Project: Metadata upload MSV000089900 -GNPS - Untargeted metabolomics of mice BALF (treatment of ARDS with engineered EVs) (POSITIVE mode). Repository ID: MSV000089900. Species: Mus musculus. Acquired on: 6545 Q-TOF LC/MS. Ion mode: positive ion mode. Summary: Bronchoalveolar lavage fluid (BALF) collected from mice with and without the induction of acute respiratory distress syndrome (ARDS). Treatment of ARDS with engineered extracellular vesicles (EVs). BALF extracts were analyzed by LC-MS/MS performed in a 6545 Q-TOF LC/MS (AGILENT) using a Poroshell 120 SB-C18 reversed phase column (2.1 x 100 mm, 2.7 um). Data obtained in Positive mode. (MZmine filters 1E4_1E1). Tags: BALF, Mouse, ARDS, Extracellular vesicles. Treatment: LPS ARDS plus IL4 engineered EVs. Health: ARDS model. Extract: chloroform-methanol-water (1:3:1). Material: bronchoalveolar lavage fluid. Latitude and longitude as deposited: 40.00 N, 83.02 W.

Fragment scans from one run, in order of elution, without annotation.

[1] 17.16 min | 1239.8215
high: 1239.823 | mid: 755.541 | low: 146.981 750.763 752.345 754.534 755.361 756.556 1073.418 1080.017 1156.182 1159.043 1180.099 1217.143 1232.100

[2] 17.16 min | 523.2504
high: 523.256 | mid: 97.098 | low: 58.961 69.068 71.083 89.062 133.092 146.981 149.132 184.068 220.930 242.991 296.301 318.895 357.128 424.866 427.824 456.967 459.141 462.214 477.367 491.379

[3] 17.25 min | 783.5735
high: 184.074 | mid: 185.075 783.573 | low: 86.098 146.982 599.503 600.504 724.496

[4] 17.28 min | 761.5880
high: 184.074 | mid: 185.076 | low: 761.591

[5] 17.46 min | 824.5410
high: 756.551 | mid: 184.074 697.480 | low: 85.101 86.097 88.101 99.078 146.982 289.290 531.331 551.506 573.485 575.503 629.505 683.411 698.483 754.550 756.717 757.555 758.344

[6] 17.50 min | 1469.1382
high: 184.074 1469.136 | mid: 734.570 735.575 | low: 86.096 124.999 185.079 733.564 736.587 749.597

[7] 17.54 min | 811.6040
high: 184.074 | low: 83.086 86.095 185.078 627.538 811.609

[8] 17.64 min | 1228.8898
high: 1228.889 | low: 184.070 185.122 397.409 397.452 412.487 478.334 506.178 836.652 915.621 954.875 990.326 1205.588 1227.203 1227.327

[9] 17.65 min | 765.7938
high: 369.385 | mid: 397.418 | low: 130.159 184.075 478.327 502.329

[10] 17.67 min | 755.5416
high: 755.541 | low: 359.021 539.679 696.453 747.341 750.750

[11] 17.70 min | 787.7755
high: 184.073 391.367 419.398 | mid: 185.076 | low: 186.077

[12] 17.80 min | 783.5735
high: 184.074 | mid: 185.077 783.569 | low: 124.998 146.982 600.503 724.495

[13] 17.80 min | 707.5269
high: 184.074 | mid: 185.076 | low: 57.069 311.258 478.331 480.338 497.383

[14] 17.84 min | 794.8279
high: 397.416 398.420 | low: 57.068 88.103 91.052 124.084 146.982 184.074 185.074 195.004 225.159 234.134 399.424 476.311 517.959 652.435 720.131

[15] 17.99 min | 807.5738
high: 807.572 | low: 369.213 449.386 532.805 653.455 707.466 757.557 761.465 764.739 765.736 765.867 776.527 782.566 784.506 786.842 787.598 790.501 791.875 800.668 804.563 805.173 805.338

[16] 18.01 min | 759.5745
high: 759.573 | low: 125.002 184.073 532.245

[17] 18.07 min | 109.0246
high: 79.015 109.025 | mid: 76.928 | low: 84.961 88.968 101.009 105.002

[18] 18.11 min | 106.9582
high: 74.931 106.958 | mid: 77.018 | low: 84.958 89.016 90.022 93.013

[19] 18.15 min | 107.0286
high: 74.931 107.028 | low: 63.044 68.982 75.003 77.018 89.015 97.960

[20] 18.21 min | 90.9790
high: 90.979 | mid: 58.961 62.982 89.019 | low: 58.939 58.987 65.979 72.936 73.029 73.047 74.982 81.980

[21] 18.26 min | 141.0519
high: 76.928 79.014 109.024 | mid: 76.997 107.009 | low: 56.965 59.006 64.937 70.970 75.001 82.958 89.018 92.996 95.014 96.929 96.964 108.927 108.953 113.071 121.004 122.949 138.917

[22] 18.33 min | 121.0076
high: 88.953 | mid: 121.006 | low: 61.039 86.951 89.019 91.034 93.012 93.974 102.969 102.997 103.007 103.037

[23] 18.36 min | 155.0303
high: 123.003 | mid: 155.031 | low: 84.960 95.008 121.962 122.928 137.030

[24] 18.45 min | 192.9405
high: 84.960 | mid: 131.009 | low: 51.940 58.065 82.950 96.937 108.945 114.972 116.932 124.924 127.951 128.971 132.993 148.968 161.019 164.920 172.932 173.942 174.938 174.965 181.194 192.938

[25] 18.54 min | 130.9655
high: 84.960 | mid: 130.965 | low: 86.952 86.973 98.977 99.010 100.968 102.936

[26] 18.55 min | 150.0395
high: 116.987 117.972 117.989 150.038 | mid: 87.961 102.949 104.965 119.950 119.986 132.029 | low: 55.934 61.026 84.961 85.964 102.014 103.954 115.953 117.928 132.905 133.948

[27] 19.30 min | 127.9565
high: 96.937 99.933 118.944 | mid: 81.950 95.977 99.955 117.944 117.975 | low: 96.982 110.951 118.001 118.992

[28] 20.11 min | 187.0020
high: 187.004 | mid: 136.931 154.980 155.909 163.951 168.936 168.955 | low: 60.075 90.952 118.916 156.892 156.979 168.974 169.053 169.185 172.995

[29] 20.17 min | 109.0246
high: 109.024 | mid: 79.012 90.979 | low: 59.008 76.927 80.994 86.001 90.900 95.010 99.972 107.006

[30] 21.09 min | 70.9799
high: 70.978 | mid: 56.966

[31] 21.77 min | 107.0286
high: 107.028 | mid: 77.019 88.952 88.990 97.959 | low: 74.931 75.002 78.947 78.996 89.024 89.039 97.092

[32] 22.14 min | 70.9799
high: 70.981 | low: 53.036 53.939 55.018 56.962

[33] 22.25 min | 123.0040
high: 123.003 | mid: 95.009 104.973 105.002 | low: 86.954 86.966 86.993 94.936 105.026 106.955

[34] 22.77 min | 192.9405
high: 192.942 | mid: 85.064 174.961 | low: 142.949 146.933 146.974 156.888 160.981 174.918 174.993 175.027 176.890

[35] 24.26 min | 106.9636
high: 75.002 88.953 | mid: 59.007 60.986 70.980 | low: 58.971 74.929 77.017 78.984 78.994 88.980 89.019 97.959

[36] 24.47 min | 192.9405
high: 84.960 | mid: 128.967 156.954 | low: 100.934 111.009 117.899 128.934 130.947 133.008 142.953 148.960 156.893 172.931 174.939 192.940
